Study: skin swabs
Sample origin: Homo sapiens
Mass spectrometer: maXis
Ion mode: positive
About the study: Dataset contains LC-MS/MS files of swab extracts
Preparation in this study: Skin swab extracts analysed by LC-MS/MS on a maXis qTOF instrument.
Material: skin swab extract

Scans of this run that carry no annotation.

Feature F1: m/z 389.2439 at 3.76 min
193.047:100 194.051:41 199.089:37 231.102:37 240.221:59 257.069:41 285.115:41 285.204:52 317.206:40 333.161:42

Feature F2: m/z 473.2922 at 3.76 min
89.059:100 103.041:30 117.087:26 133.083:23 147.116:23 177.114:43 188.108:26 215.131:41 221.136:29 473.290:29

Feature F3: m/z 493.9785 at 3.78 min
89.060:87 102.067:10 103.040:11 117.092:15 133.086:100 133.108:11 155.100:25 177.113:74 221.138:35 243.146:12

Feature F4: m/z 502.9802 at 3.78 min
87.042:14 89.062:44 133.086:95 155.102:21 164.109:18 177.114:100 199.125:44 221.137:25 232.128:24 351.196:14

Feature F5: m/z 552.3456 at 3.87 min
89.059:31 102.066:12 133.086:100 155.100:12 177.112:58 199.124:17 221.138:25 265.166:8 309.189:11 353.218:8

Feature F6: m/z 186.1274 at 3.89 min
93.036:16 97.098:18 99.062:44 115.047:16 121.071:29 127.096:46 145.103:48 163.114:100 164.108:13 181.126:21

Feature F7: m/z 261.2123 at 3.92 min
128.115:6 157.099:4 163.016:4 170.118:97 171.119:8 174.148:12 216.159:100 217.133:5 217.160:29 218.163:6

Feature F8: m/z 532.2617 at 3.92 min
129.045:44 147.063:100 205.142:39 253.192:51 392.105:44 431.316:60 433.261:43 481.257:39 517.307:47 530.196:39

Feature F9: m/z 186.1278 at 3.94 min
75.024:10 99.060:6 119.974:10 127.092:7 145.100:19 146.116:10 163.116:100 164.119:13 181.125:14 186.130:54

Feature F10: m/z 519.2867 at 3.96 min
133.087:60 147.101:33 166.086:48 193.051:100 194.054:33 237.077:32 240.126:26 460.224:25 493.305:24 516.378:39

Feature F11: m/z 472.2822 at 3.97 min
101.060:29 133.088:87 155.099:27 176.107:29 177.113:100 221.137:32 257.120:31 265.165:39 385.155:26 459.290:50

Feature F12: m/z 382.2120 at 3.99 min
105.089:41 121.060:34 163.105:34 193.013:100 215.149:40 237.093:32 347.193:33 364.245:42 365.157:89 380.196:44

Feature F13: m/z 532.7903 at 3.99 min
133.087:41 175.097:20 193.050:100 237.073:22 243.165:25 250.217:22 281.119:19 353.216:19 513.330:28 530.363:24

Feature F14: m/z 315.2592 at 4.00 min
212.201:100 213.204:18

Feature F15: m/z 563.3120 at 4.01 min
101.058:12 129.057:11 131.066:13 133.083:17 139.111:12 177.120:24 193.050:100 194.051:21 221.141:14 561.330:14

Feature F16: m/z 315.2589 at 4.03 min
212.201:100 213.203:17

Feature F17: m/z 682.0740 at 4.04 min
89.061:44 103.079:21 168.105:20 175.098:25 177.114:100 221.139:22 243.151:35 267.177:27 472.308:22 679.846:33

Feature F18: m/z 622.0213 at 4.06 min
133.086:80 177.112:35 193.048:100 224.118:17 237.075:75 252.146:18 327.198:20 350.176:22 540.009:29 618.400:18

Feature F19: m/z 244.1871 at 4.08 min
93.068:4 107.084:5 132.090:4 163.149:4 180.173:15 208.171:8 226.180:100 227.181:18 229.141:4 244.186:15

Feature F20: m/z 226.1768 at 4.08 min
110.104:49 125.041:30 163.149:100 163.938:47 165.125:55 180.192:50 181.177:43 188.126:44 208.171:39 209.053:45

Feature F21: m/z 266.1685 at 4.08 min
137.058:4 164.086:18 191.103:13 266.171:100

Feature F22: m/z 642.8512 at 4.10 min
177.110:37 193.050:100 216.130:44 233.073:39 278.184:51 281.106:58 383.747:44 411.179:48 495.293:37 640.381:47

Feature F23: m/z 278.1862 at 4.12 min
91.055:3 105.071:3 117.070:3 179.086:2 191.086:5 205.101:2 218.109:2 233.132:15 234.135:2 278.190:100

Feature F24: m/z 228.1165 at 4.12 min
141.131:79 166.132:100 181.948:88 183.090:42 187.068:84 203.975:83 204.953:78

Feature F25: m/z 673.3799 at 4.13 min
89.059:41 133.084:25 193.051:100 237.075:53 304.059:20 341.195:25 416.189:22 640.416:27 667.349:22 670.417:26

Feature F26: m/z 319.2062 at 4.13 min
95.048:21 98.061:19 101.059:34 129.055:100 215.129:66 233.139:18 274.164:18 301.207:88 302.209:18 303.209:19

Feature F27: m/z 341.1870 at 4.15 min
111.103:48 137.093:78 161.133:50 193.051:100 194.044:57 215.099:63 247.173:52 285.121:63 293.190:52 314.074:76

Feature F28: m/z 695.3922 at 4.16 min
133.088:31 177.116:46 191.089:19 193.047:100 237.078:28 238.085:25 363.187:20 493.269:18 625.327:18 637.363:19

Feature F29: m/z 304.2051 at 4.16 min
81.071:14 174.157:10 177.128:7 188.128:100 189.131:7 206.136:8 249.193:8 278.002:8 282.058:13 291.041:9

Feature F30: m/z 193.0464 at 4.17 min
102.059:13 148.136:8 149.023:36 174.956:21 193.050:100

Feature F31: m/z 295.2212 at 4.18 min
113.102:22 121.102:21 171.100:24 191.084:38 203.084:25 233.133:51 234.135:38 277.216:100 278.226:19 295.223:59

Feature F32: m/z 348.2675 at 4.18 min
109.100:23 155.105:26 173.117:100 190.143:19 195.137:31 213.152:31 257.189:59 277.217:72 278.219:22 295.226:52

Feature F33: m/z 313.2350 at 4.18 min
127.083:39 135.082:49 147.110:40 149.089:40 201.127:44 221.163:56 277.217:69 278.226:53 295.223:100 311.089:47

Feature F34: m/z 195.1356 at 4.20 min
96.086:87 121.116:30 125.968:100 133.105:90 135.031:70 149.131:62 159.038:77

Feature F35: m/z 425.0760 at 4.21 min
145.131:87 180.102:100 184.139:78 206.138:67 211.035:73 216.122:91 228.123:57 237.072:60 329.705:73 387.280:58

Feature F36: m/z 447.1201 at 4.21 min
119.089:11 193.053:42 194.049:11 237.078:100 238.081:11 341.063:20 358.226:10 385.094:58 429.117:43 430.109:15

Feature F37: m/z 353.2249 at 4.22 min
117.088:73 139.047:86 165.996:75 225.147:80 229.124:83 253.198:75 289.217:100 306.223:95 313.199:76 335.223:85

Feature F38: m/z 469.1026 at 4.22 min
133.085:84 149.023:100 191.126:82 232.136:85 295.689:88 309.688:81 359.243:74 383.178:71 449.275:85 459.791:90

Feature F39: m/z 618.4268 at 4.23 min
110.062:76 113.060:73 160.044:98 177.120:83 229.135:93 333.191:100 337.104:75 354.215:78 523.269:73 539.998:78

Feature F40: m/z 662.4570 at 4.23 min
105.069:53 133.114:64 161.124:100 204.111:51 266.176:63 304.178:51 313.043:52 365.257:50 626.297:53 643.432:52

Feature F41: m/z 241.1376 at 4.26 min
179.110:5 241.142:100

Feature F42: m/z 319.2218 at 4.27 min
193.122:27 199.146:19 203.178:53 255.212:32 273.223:69 274.222:24 277.183:25 301.217:30 302.213:21 319.225:100

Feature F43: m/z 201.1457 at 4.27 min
159.945:21 165.097:24 183.134:39 201.149:100

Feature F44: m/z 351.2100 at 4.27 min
153.090:19 161.105:23 217.162:20 223.132:17 245.153:20 269.192:20 271.224:17 305.212:32 319.228:22 351.215:100

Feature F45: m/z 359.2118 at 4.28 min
118.086:18 193.045:22 203.183:35 273.221:32 274.230:18 277.184:24 301.214:30 319.224:100 323.199:18 341.210:22

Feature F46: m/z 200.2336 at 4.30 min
99.959:3 107.088:7 153.972:8 156.992:7 181.052:2 181.148:5 182.960:2 183.141:5 200.234:100

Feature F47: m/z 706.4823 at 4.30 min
102.069:57 177.089:39 205.105:56 212.133:53 277.125:41 308.214:44 325.127:44 454.251:51 655.486:100 690.404:39

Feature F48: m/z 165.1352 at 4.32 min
82.065:43 96.080:24 105.067:11 111.114:75 121.101:17 138.128:100 139.129:33 150.072:14 156.140:18 165.138:65

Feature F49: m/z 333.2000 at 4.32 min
125.099:22 195.118:18 267.138:22 269.184:38 287.206:27 303.201:28 305.174:24 313.908:19 317.195:25 333.204:100

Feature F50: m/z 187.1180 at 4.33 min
75.025:5 114.971:5 123.115:4 128.947:4 145.106:5 158.130:4 163.119:4 164.116:4 169.120:9 187.121:100

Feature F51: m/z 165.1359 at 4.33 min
82.065:16 83.083:11 95.085:11 96.081:33 96.114:12 111.116:42 138.128:100 138.167:14 139.130:15 156.144:12

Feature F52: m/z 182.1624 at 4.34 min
84.947:42 91.063:53 95.087:29 96.092:42 97.967:51 113.965:43 137.132:100 139.041:30 141.959:54 156.136:44

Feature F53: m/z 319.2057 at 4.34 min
135.116:68 157.099:35 161.057:40 199.165:40 201.121:29 212.135:34 213.163:35 256.210:44 283.191:57 301.217:100

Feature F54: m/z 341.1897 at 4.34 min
137.133:20 189.113:23 193.127:27 231.101:22 236.024:30 275.183:23 299.167:33 299.293:23 339.287:20 341.189:100

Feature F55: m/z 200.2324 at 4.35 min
80.948:18 111.116:19 140.958:5 158.961:19 182.959:15 183.101:13 200.236:100

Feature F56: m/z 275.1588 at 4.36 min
97.063:23 99.985:19 191.881:18 203.098:16 205.117:16 212.154:29 226.212:26 245.075:23 264.108:21 275.161:100

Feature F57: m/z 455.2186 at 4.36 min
103.073:20 115.073:17 133.087:45 147.103:34 191.122:25 204.117:18 228.115:23 236.098:19 411.213:17 455.225:100

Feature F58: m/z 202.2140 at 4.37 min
182.549:19 202.216:100

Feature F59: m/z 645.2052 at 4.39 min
89.060:100 217.135:43 229.131:37 237.077:38 303.150:40 323.211:40 369.149:41 413.081:45 500.763:38 642.401:40

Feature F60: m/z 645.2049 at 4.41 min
89.059:30 142.090:18 146.097:19 155.096:16 166.092:14 177.125:28 195.108:17 309.197:14 543.679:17 645.214:100

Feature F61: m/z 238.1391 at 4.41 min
109.064:5 137.094:3 177.159:7 178.122:59 179.126:6 196.198:1 238.143:100

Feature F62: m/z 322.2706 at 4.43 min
95.085:8 133.101:8 207.147:9 217.156:7 278.251:8 279.918:7 281.108:7 304.261:25 305.274:11 322.274:100

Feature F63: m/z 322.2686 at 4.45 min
109.058:90 114.094:68 126.095:73 171.115:100 180.110:87 227.179:86 229.218:87 259.170:85 263.192:89 304.276:85

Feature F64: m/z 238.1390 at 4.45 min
123.082:21 165.162:27 178.124:60 231.938:24 238.140:100

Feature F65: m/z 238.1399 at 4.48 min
135.120:9 136.113:7 154.915:5 167.108:4 178.125:62 194.137:6 238.144:100

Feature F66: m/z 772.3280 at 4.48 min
237.079:33 341.063:46 353.220:26 385.097:89 461.061:22 738.107:28 740.027:39 768.746:24 769.503:100 770.489:35

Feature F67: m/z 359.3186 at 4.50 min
160.098:13 163.073:10 226.217:11 235.159:6 238.219:6 240.230:100 241.236:15 297.271:7 343.227:5 357.205:10

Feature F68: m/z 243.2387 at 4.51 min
218.991:10 225.027:3 226.214:100

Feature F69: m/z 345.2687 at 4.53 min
226.216:100 227.219:15 270.239:2

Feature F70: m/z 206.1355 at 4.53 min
102.054:12 155.082:4 170.113:6 188.128:5 190.092:2 206.138:100

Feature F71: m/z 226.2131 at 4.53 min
140.997:7 167.042:6 180.017:6 181.157:7 226.215:100

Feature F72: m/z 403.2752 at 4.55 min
118.087:8 119.094:7 129.053:6 226.219:100 227.186:7 227.221:13 254.217:22 259.146:7 270.239:25 271.248:14

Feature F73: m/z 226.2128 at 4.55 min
101.949:7 209.167:10 223.043:6 226.216:100

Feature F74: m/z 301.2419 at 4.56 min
102.057:3 119.080:5 226.217:100 227.221:14 266.254:2 282.263:2 284.222:19

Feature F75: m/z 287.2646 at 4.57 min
147.117:6 180.094:11 187.154:8 226.216:100 227.018:8 227.199:9 228.117:6 268.270:9 270.253:20 271.195:8

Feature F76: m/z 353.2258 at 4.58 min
109.101:17 187.149:19 195.126:16 271.211:26 287.187:16 289.219:100 305.210:22 317.207:22 335.209:31 351.238:17

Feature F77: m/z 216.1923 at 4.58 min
197.149:4 198.181:12 199.166:14 216.195:100

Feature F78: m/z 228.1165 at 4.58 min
175.145:49 178.093:73 183.136:27 185.069:71 186.956:100 191.136:74 191.204:67 210.191:68

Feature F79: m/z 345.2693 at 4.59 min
225.073:2 226.216:100 227.216:11 228.225:4 240.231:7 241.236:3 343.205:4

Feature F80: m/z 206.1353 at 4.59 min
137.100:8 170.118:29 188.127:22 204.124:7 206.139:100

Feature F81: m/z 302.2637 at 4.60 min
109.100:28 133.098:21 145.099:22 226.218:100 229.193:22 255.255:24 266.251:36 266.271:48 285.218:33 302.267:21

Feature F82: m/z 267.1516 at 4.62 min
187.003:19 193.169:38 203.149:40 233.185:30 241.085:13 251.197:48 267.151:100

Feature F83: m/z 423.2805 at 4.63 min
87.081:40 117.052:29 129.091:32 147.102:32 165.021:30 175.001:33 240.232:49 339.104:30 389.327:30 423.285:100

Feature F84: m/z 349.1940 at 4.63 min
172.120:7 173.132:24 199.116:8 227.220:11 241.195:11 262.118:8 269.198:12 289.245:8 333.206:100 347.279:7

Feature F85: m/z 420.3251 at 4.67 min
123.115:6 193.085:7 206.137:7 236.148:7 252.144:10 255.173:6 270.244:11 303.173:6 361.203:9 420.331:100

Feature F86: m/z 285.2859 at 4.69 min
87.044:2 97.108:2 109.100:3 131.090:2 183.179:3 226.223:4 240.232:68 241.234:9 243.092:2 285.289:100

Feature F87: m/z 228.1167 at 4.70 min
191.181:8 221.611:12 228.120:100

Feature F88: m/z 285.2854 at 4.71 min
85.107:12 129.053:13 183.176:9 226.217:32 228.124:8 239.148:7 240.230:100 241.235:24 245.076:30 259.084:10

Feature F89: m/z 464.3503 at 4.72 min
117.093:25 165.117:27 245.078:100 247.164:23 269.146:22 270.247:26 286.107:26 323.181:20 369.241:20 401.179:21

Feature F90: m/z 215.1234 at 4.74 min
105.056:100 128.106:33 146.074:7 170.117:72 181.159:25 187.100:23

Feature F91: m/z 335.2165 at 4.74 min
133.104:50 136.087:61 233.113:39 242.250:54 271.210:61 272.207:46 273.216:64 301.177:43 317.206:98 335.219:100

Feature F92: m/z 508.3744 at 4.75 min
89.059:100 134.087:55 145.056:79 161.112:72 166.091:66 229.163:85 275.118:53 304.232:62 473.252:63 487.224:82

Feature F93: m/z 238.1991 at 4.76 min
97.096:23 109.104:20 128.131:27 133.076:19 138.133:19 179.178:18 221.122:18 221.158:100

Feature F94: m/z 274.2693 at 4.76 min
82.029:3 105.056:4 115.111:3 161.130:3 212.239:32 213.243:4 225.086:2 255.203:2 257.216:3 274.273:100

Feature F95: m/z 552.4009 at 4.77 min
133.086:17 161.116:12 191.129:9 228.114:22 274.269:19 359.219:9 385.096:10 491.043:9 550.798:8 552.408:100

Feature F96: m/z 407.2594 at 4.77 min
146.129:54 165.072:52 191.042:50 197.125:53 238.260:62 310.340:50 327.317:41 344.312:100 345.099:47 369.260:39

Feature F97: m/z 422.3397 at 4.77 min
176.130:4 185.137:4 256.158:4 277.918:4 285.165:4 286.272:12 330.299:7 420.270:8 420.365:10 422.345:100

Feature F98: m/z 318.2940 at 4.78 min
84.960:13 109.099:12 127.115:10 171.116:19 203.107:14 212.236:100 213.242:46 255.211:19 271.204:22 289.220:27

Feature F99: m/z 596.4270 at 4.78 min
89.058:43 114.062:33 133.084:100 199.124:38 273.062:35 280.104:35 284.087:33 345.199:40 453.174:44 593.333:36

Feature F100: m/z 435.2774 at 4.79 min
121.104:38 139.055:54 228.124:100 262.233:35 364.197:32 370.178:42 415.292:35 417.189:34 417.257:51 432.254:34
